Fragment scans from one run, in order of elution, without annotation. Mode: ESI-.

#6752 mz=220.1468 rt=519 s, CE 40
55.0363:2 85.0585:1 90.0684:1 106.0335:1 148.0529:7 148.1775:1 205.1233:28 220.1469:100

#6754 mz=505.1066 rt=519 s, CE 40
124.0072:100 249.0228:21 298.2703:13 332.2350:13

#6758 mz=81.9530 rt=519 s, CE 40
81.9531:100 81.9612:15 82.0297:4 82.0411:3

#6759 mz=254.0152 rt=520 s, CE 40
50.0051:2 61.9882:100 79.9573:14 80.9651:30 112.0404:6 121.9916:5 124.0071:13 136.0075:8 138.0226:4 166.0179:3 173.8388:2 182.0123:7 194.0131:12 232.8580:4 236.0235:6

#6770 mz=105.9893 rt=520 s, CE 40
59.9963:100 65.0144:2 78.9591:13 105.9892:10

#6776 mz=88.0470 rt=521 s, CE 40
88.0403:100

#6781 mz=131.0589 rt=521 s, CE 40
87.0451:11 88.0403:56 89.0436:100

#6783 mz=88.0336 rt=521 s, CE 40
85.0888:100

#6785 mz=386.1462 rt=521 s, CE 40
59.0382:10 124.0070:100 205.8102:14 324.8616:13 333.3498:13 363.9748:15

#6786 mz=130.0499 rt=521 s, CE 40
88.0403:100

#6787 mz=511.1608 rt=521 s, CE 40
72.5419:13 74.4732:17 75.8383:13 79.2302:13 99.5522:16 122.7981:14 124.0074:100 148.0959:14 159.4562:14 162.4241:13 227.3924:18

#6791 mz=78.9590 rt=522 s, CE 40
78.9189:3 78.9590:100

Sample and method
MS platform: Thermo Q Exactive HF-X Orbitrap
Method: data-dependent MS/MS, negative mode
Run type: pooled QC
This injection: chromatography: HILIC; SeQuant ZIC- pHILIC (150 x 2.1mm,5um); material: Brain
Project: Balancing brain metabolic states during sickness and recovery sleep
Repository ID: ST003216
